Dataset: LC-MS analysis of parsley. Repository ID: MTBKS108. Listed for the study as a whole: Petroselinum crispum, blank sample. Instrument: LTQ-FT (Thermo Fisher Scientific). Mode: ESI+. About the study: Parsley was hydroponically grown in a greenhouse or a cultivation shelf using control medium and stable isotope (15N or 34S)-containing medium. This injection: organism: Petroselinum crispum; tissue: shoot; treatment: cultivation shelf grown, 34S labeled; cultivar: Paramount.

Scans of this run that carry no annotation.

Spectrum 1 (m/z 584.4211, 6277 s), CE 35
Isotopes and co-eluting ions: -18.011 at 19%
167.1064/204
173.1132/70
209.2028/131
211.0840/71
221.1193/215
223.1259/72
233.2128/69
235.1869/73
237.2719/69
247.2478/81
263.2303/65
275.2487/77
281.2999/98
286.2770/64
287.3513/69
301.3142/74
331.2437/68
337.3426/71
347.4030/89
349.2920/76
371.3197/79
375.2703/118
403.1917/111
415.4623/77
427.2737/90
443.4420/65
445.3952/93
491.4607/285
492.4015/240
509.3887/89
523.4968/66
547.4811/250
548.5529/87
565.4246/1000
566.5018/455
567.3657/325

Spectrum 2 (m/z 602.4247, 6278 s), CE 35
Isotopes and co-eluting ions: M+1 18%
221.0316/115
222.1375/108
223.2055/53
237.2967/55
290.9212/54
331.2849/56
353.3470/104
365.3259/58
367.3969/42
375.3312/54
379.3285/63
393.3056/82
401.4565/42
402.2864/45
403.4054/47
443.2448/73
451.3311/76
491.3693/58
495.2778/58
503.3817/47
507.6655/72
508.3908/343
509.4177/882
510.4235/247
521.2630/55
522.3923/56
527.4606/43
543.5797/60
544.4326/54
547.5140/43
565.5195/195
566.4520/53
583.4652/1000
584.5111/408

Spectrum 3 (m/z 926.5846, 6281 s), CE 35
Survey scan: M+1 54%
493.3190/111
597.6640/130
599.6906/120
622.2233/92
626.3292/116
637.2433/108
646.5882/105
647.7368/91
648.5707/214
660.1749/137
663.7224/97
665.4968/177
673.6617/93
717.5418/93
728.6247/233
730.6391/105
741.6959/95
762.6860/125
785.8063/130
791.6984/375
792.6701/286
807.8803/164
825.4838/170
842.1896/117
850.0444/159
864.3997/135
865.8720/187
867.7766/1000
868.7422/413
875.5652/318
881.0280/202
881.8735/102
889.6061/122
890.3617/146
907.7014/848
908.9261/495

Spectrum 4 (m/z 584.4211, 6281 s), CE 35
167.1116/314
183.1454/101
195.1596/119
197.1833/93
209.0451/134
221.0699/181
225.2259/84
235.1794/99
237.1455/111
247.2781/97
251.2951/91
265.2009/95
269.1312/96
275.0472/137
277.2240/99
287.2327/88
289.2725/89
297.3188/89
319.2112/108
329.2280/102
335.2930/95
347.3214/84
349.3603/89
375.3246/151
403.3714/121
427.3898/108
445.4250/87
446.3282/162
477.4821/87
491.4450/282
492.3726/246
509.3889/120
547.5365/238
565.4810/1000
566.4604/420
567.3975/360

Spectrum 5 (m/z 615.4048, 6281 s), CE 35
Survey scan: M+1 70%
194.1967/124
195.0903/73
221.0446/300
268.2757/71
271.3314/111
285.3147/101
286.2393/214
287.3358/183
308.3322/74
352.1815/86
354.3487/79
364.3250/73
365.2950/104
367.1794/102
368.6591/77
377.0805/120
378.4548/101
379.3235/91
390.3655/143
408.4795/98
435.4255/111
502.8176/71
506.5464/72
509.5024/72
515.5927/78
517.5028/109
523.4760/267
524.4604/789
525.4440/99
557.4351/123
558.6416/247
559.6149/403
572.5593/70
580.5302/88
598.4079/938
599.5505/1000

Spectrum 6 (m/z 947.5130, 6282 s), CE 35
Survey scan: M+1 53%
323.2117/43
404.9382/52
566.7698/96
637.5013/62
653.6783/52
669.3018/1000
670.4604/347
675.2476/49
681.7068/71
691.7786/53
697.4966/391
698.5045/84
745.5382/42
759.7109/48
773.7580/43
778.8271/41
785.4966/88
786.7249/71
848.7631/40
887.6644/54
890.9120/42
901.4438/80
903.1119/46
903.8126/46
914.0732/45
929.7077/88

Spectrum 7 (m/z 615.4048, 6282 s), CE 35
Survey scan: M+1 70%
195.1262/45
207.2054/55
211.1456/51
221.1432/252
233.2937/63
237.0859/66
247.2315/57
249.2012/43
251.2105/55
259.1552/67
277.1263/50
286.2943/195
287.3105/86
289.1772/53
307.1566/42
311.1982/65
327.2101/44
377.3763/108
378.3568/41
389.1813/87
393.3679/61
395.4687/41
407.3182/50
429.4882/46
441.3578/42
453.5251/43
457.2336/42
505.3823/93
513.5649/54
523.3908/1000
524.4933/369
541.4631/48
557.6714/84
579.5228/107
597.4721/741
598.5993/309

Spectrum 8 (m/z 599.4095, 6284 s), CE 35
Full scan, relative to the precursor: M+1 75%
209.1625/43
221.1825/134
233.1949/53
273.2157/45
281.2152/62
299.2895/62
364.1671/53
377.3538/47
391.3808/79
441.4367/74
489.4628/43
507.4006/1000
563.5062/65
581.4720/389

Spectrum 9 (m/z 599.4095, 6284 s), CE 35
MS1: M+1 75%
203.0956/40
209.1760/47
210.1580/50
221.0681/206
222.0729/81
233.1606/66
235.2450/44
237.1691/95
247.1640/53
274.2197/44
282.3480/44
286.3259/68
299.2656/85
325.3995/61
352.2384/156
365.3640/120
374.4260/48
378.2426/74
391.3248/55
392.3826/60
420.4138/41
442.4287/55
490.4858/69
507.4174/261
508.4272/1000
509.4461/123
520.3920/270
521.5515/43
564.4442/109
582.4876/777
583.5388/195
585.5150/47

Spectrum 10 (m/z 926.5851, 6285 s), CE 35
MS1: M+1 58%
515.3297/138
557.3365/161
566.3967/115
571.3356/119
587.6944/126
599.1633/152
613.5674/139
622.5688/175
631.6578/263
646.6064/125
647.5181/129
651.0627/265
685.7369/168
687.5583/120
698.1627/162
717.8019/126
733.5636/133
735.0115/158
737.6894/216
761.7706/147
768.6533/236
774.6956/169
777.1691/348
791.6217/973
792.6153/336
799.8629/118
820.7026/161
824.4503/330
837.7020/138
839.3768/113
865.9756/143
866.8612/359
867.7332/1000
868.6265/938
907.7159/838
908.9070/582

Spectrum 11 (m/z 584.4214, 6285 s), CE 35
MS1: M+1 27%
207.0882/83
209.1348/158
210.2395/74
221.1470/85
247.1803/114
265.3112/115
285.2831/74
286.2980/67
295.3063/76
297.2459/67
337.2554/86
343.3688/76
348.9892/77
366.2802/130
377.4249/67
389.2794/79
403.1742/121
404.3250/100
412.3024/82
425.2880/111
445.2184/72
451.4187/83
468.8047/103
491.3170/395
492.4882/131
496.1588/109
497.1966/113
509.5919/162
511.3286/89
525.3106/134
526.5333/86
541.5550/81
547.4744/84
565.4860/1000
566.4210/426
567.3807/72

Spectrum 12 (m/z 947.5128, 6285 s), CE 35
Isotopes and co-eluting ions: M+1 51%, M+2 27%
669.3367/1000
670.3773/85
697.3983/322
874.8178/60
887.6968/91
903.7791/59
929.7393/58
930.8049/56

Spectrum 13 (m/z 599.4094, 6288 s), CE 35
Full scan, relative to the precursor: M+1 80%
207.2119/40
209.2143/46
221.1089/146
233.1780/41
235.1039/41
281.2737/54
299.1419/58
365.4220/46
377.3315/57
391.4271/46
441.2961/67
489.4278/52
493.4102/41
507.4161/1000
563.5611/62
581.4317/375

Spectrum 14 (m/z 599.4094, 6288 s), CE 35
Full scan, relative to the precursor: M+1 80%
210.2367/53
221.1390/188
222.1321/81
237.2262/79
282.0000/41
299.2952/45
325.2026/75
352.3879/163
353.2787/52
365.3396/58
391.3197/61
442.4412/71
490.5608/63
494.3857/46
507.3108/150
508.4346/1000
509.4075/152
520.3793/162
521.5059/43
564.4062/99
582.4631/663
583.5006/168

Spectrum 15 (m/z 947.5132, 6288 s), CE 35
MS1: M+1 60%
283.3518/57
400.3234/58
601.5722/43
632.9396/41
653.6636/49
669.3137/1000
670.3940/154
681.6487/73
683.7187/51
697.4625/439
698.5783/110
739.5833/115
758.2690/47
783.9239/42
785.5893/92
829.6594/71
887.7525/114
915.9263/43
929.2468/111
930.2195/65

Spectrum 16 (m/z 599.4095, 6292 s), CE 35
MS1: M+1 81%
221.1065/169
247.1751/41
281.2697/69
299.3167/52
364.4387/40
377.2156/62
391.3014/63
441.4346/66
489.4644/57
493.4310/44
507.4536/1000
563.5851/94
580.8747/67
581.5319/390

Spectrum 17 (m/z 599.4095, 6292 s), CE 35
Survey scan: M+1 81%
209.1920/73
221.0983/213
222.0262/122
233.2149/42
237.1946/96
247.1639/47
286.0899/52
287.2711/61
299.3376/64
300.2695/53
325.2555/59
352.3034/154
353.3262/66
364.2843/40
365.2540/67
377.2876/49
378.4224/67
391.4794/54
392.3945/49
442.3063/67
490.4501/46
494.4482/64
508.4644/1000
509.5303/119
520.4597/163
526.5577/42
564.4457/136
565.4897/46
582.4484/804
583.5026/247

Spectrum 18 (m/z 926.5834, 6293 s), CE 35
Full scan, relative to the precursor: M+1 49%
301.2247/117
513.4172/104
567.5880/190
585.5701/1000
597.4100/90
607.3856/125
665.1712/112
671.6042/99
674.6375/92
687.8336/109
698.8206/110
716.8305/123
727.4312/143
729.6015/137
731.6532/122
745.6179/97
746.7088/115
765.4905/95
791.7988/184
793.0096/263
793.8375/118
795.5000/114
826.7829/99
838.0665/143
839.2977/120
850.7311/96
852.1075/99
866.7947/131
867.7063/257
868.7936/405
869.7510/166
877.9202/97
882.5593/98
883.4564/163
908.6418/339
909.7032/394

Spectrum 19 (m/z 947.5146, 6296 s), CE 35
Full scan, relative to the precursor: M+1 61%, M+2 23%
301.2242/59
425.4251/50
478.7029/49
507.7664/46
519.2689/55
565.5822/81
566.6917/183
567.6439/65
635.5462/50
636.4237/70
637.5091/117
651.2074/55
653.7090/107
664.5058/54
669.3741/1000
681.6683/57
697.4684/538
700.6691/46
710.6935/49
759.5681/68
785.5714/137
802.7792/46
817.5771/52
819.7047/46
856.3506/51
859.6029/56
860.4736/66
863.3871/51
870.6954/56
886.8303/53
900.5570/64
901.4023/63
902.3645/200
905.1954/68
928.7363/304
929.8529/156

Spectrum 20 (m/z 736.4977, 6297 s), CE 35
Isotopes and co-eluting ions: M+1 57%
326.4054/163
391.4229/289
398.1848/133
405.0955/144
426.3831/312
453.2285/261
479.0880/283
490.3257/169
492.2923/178
503.2045/256
505.6116/402
520.5438/148
523.5545/1000
524.5613/757
526.2368/205
533.5009/212
536.5474/132
559.6184/159
601.3937/190
602.3586/374
620.4218/362
635.5085/156
645.7313/301
647.6838/258
649.2825/195
673.8091/169
675.4379/310
676.5387/481
677.4362/151
678.4873/225
690.5646/502
692.6009/250
696.3170/247
704.4349/383
717.7137/517
718.6701/463

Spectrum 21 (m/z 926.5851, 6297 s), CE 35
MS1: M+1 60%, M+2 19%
375.1374/44
404.2402/47
451.2037/50
459.3239/48
493.4465/89
515.5577/83
559.6102/54
567.4085/156
585.5266/1000
597.4225/96
673.5226/52
691.2651/51
703.4266/48
729.2450/54
736.9771/73
741.9583/55
745.8317/51
769.8854/61
792.6414/221
793.5779/85
795.8674/79
797.0953/56
825.7927/124
837.9743/49
839.7876/45
850.5839/76
853.5944/46
867.6671/59
868.7927/150
869.7775/53
877.2283/75
881.4575/45
883.7952/70
891.5148/45
908.7872/204
909.6964/125

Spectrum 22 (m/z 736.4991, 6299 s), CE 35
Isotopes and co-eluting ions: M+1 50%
288.1979/155
295.3105/178
296.3647/147
335.2812/242
385.4625/167
392.3676/204
453.4039/1000
461.3114/213
474.3520/120
485.5114/147
498.5858/258
506.7604/296
508.7889/138
523.4351/436
534.2477/165
535.5978/118
544.5860/140
552.7162/142
562.6708/143
575.6013/130
577.7842/171
605.5235/223
621.6089/416
622.5790/371
623.5215/287
628.3898/296
634.5829/118
648.5512/200
660.6540/329
674.3523/126
676.3143/598
677.5264/159
703.7099/219
717.5046/187
718.6200/750
719.6370/154

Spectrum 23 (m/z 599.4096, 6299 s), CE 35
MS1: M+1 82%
203.0054/40
207.1577/61
221.1443/209
233.2345/61
235.1323/40
259.1722/41
281.3395/75
285.2531/43
299.1463/52
352.3734/42
359.2714/47
364.3186/67
365.4022/50
377.4210/47
401.3267/48
441.3336/58
489.7172/48
493.4295/62
507.3733/1000
508.4158/322
520.4479/59
563.4656/76
564.4043/43
581.4913/603
582.5726/230

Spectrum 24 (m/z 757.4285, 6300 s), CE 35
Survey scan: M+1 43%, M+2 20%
243.2887/88
387.4613/112
394.7921/101
426.3940/66
438.4199/75
441.3908/74
475.4774/114
477.3589/151
485.5909/72
507.3652/1000
538.4755/74
564.8134/152
583.5004/96
591.5357/127
599.5896/165
601.3869/226
606.5389/181
618.5795/86
625.8111/81
640.7090/128
641.7324/106
656.6939/90
657.5407/71
671.0216/161
671.9259/72
683.4441/154
696.7128/76
698.7007/66
699.6166/269
711.4618/167
712.8416/85
721.6434/174
725.3167/86
738.6326/174
739.4258/304
740.5153/185

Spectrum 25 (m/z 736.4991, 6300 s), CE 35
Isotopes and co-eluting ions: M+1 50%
301.0711/310
310.6653/427
335.2788/552
381.6835/223
383.0935/287
417.2287/241
457.2365/246
475.5371/238
494.4525/252
505.5325/313
519.2524/208
524.5422/404
525.3922/243
533.2569/303
535.3851/257
539.3377/221
547.4893/469
551.3936/442
558.7237/260
581.6221/291
593.2863/218
594.1617/315
601.2719/492
619.6104/220
634.7417/289
663.3481/245
676.7056/244
677.6386/581
678.9993/374
679.6922/892
680.8286/433
691.8238/391
692.4481/548
693.5926/325
718.9786/1000
719.7758/348

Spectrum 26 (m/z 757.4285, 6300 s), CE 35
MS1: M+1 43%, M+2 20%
236.2531/45
385.1154/62
425.3216/58
437.4468/69
447.3751/67
487.5172/46
498.5880/145
505.5671/55
507.3420/1000
508.4164/257
557.4510/54
561.6194/68
600.3984/98
606.6064/47
625.4235/49
670.6019/58
681.3963/53
683.8254/91
684.7587/64
697.1498/55
697.9731/77
699.1332/76
699.9514/144
722.1816/77
725.4099/55
739.4963/249
740.7451/293
741.7077/41

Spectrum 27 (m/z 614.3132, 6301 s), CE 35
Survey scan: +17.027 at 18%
245.2745/288
275.1455/146
327.0069/376
338.3234/222
387.4298/200
481.3896/150
521.4389/1000
579.7029/536
581.5431/233
595.6503/647
596.5457/346

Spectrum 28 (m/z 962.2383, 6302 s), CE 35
489.5443/773
536.0933/328
623.4415/477
643.9856/393
650.9793/201
844.1764/330
880.7104/244
943.5826/1000

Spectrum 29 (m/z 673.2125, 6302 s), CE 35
204.9483/189
235.2744/66
253.2730/84
279.2128/121
302.2914/302
307.1584/339
376.2935/319
387.2723/59
395.3868/231
434.1713/184
451.5364/301
499.5217/215
516.4700/184
567.5447/468
573.4482/140
575.1132/46
579.2824/256
585.3694/140
599.7205/363
609.4234/272
613.4113/90
614.2368/281
619.3771/157
622.7368/53
626.9719/103
637.2340/359
654.5693/1000
655.3362/381

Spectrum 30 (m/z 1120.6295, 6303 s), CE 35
420.2595/421
512.9441/436
617.5081/401
632.3531/881
679.4069/844
823.4994/440
865.0762/594
866.4915/344
882.5526/1000
1027.1873/633
1103.3303/774

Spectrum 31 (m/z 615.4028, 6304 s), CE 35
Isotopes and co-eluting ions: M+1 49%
207.1862/44
209.2545/60
221.1668/114
233.1387/85
286.3338/217
297.3425/52
299.3179/62
313.2784/53
315.3506/46
341.4197/54
347.3909/47
377.4058/64
383.4299/45
389.2748/74
451.1990/92
480.8991/40
509.4759/69
521.7217/41
523.4013/1000
541.3718/54
557.6978/72
579.6647/120
596.7280/136
597.4073/527
598.5783/47

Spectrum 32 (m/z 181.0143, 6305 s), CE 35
139.8961/1000
163.1409/45

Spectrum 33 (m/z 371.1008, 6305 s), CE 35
355.0728/1000

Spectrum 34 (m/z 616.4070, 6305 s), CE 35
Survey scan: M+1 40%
195.1298/51
197.0768/88
206.8565/61
221.0372/107
223.2563/60
237.0930/66
247.0244/47
260.3144/66
271.2786/101
286.3165/250
307.2325/75
365.2307/127
367.3401/62
368.0874/56
377.3530/151
378.7867/82
389.3124/81
400.8736/57
429.2651/60
439.5029/98
450.9633/69
452.0576/64
457.3326/52
495.0464/54
523.4083/1000
524.4723/265
541.5142/59
574.6204/61
575.4853/57
583.5397/60
586.5598/52
593.0266/67
596.9127/55
597.5211/471
598.4541/330
607.5807/79

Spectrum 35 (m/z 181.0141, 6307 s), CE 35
139.8869/1000
163.0442/71

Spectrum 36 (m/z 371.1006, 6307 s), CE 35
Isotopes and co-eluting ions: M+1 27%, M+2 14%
329.8320/255
330.9351/42
347.7531/77
355.1030/1000

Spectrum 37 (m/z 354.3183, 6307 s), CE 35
267.0915/106
313.1626/1000
331.0506/279

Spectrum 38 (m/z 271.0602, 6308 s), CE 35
109.0823/49
145.0997/122
152.9794/762
171.0739/51
185.0119/90
203.0493/147
210.2627/41
213.9438/148
218.9689/70
225.1152/214
226.7939/68
227.8549/64
228.9560/411
229.8304/1000
230.9661/314
239.1233/88
241.1749/51
242.1217/44
243.0880/151
247.1863/54
247.9176/159
250.0472/229
251.0284/92
252.0655/61
252.9843/337
254.0819/42
257.8299/64

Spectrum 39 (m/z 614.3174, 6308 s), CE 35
313.2090/70
350.7961/52
391.0391/53
398.2708/83
441.8455/51
485.2063/57
488.1520/45
518.1589/44
523.6902/221
524.2997/60
539.5102/94
542.0274/88
551.4934/57
557.4734/48
563.3417/124
567.8989/44
569.8713/53
570.8873/70
572.5970/1000
573.5792/555
574.3899/70
580.7994/54
583.3548/136
586.2780/100
587.1655/43
588.6621/70
590.2898/514
590.9180/80
592.3731/73
595.7410/560
596.7468/289
597.9130/202
599.1288/71
601.6353/240
606.3228/43
611.0851/59

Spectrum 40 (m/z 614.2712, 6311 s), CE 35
196.9654/47
221.0256/44
437.8143/66
521.6657/83
523.6443/468
539.7923/168
541.5218/212
550.6964/51
551.8564/85
552.8084/76
556.8000/93
567.7242/82
568.9164/47
570.2814/184
572.5566/856
573.7115/1000
584.0704/126
584.8111/60
586.5074/80
587.5808/96
590.7682/249
591.5208/147
593.4183/308
594.2155/87
595.6647/481
596.6122/195
598.7026/118
601.1221/367
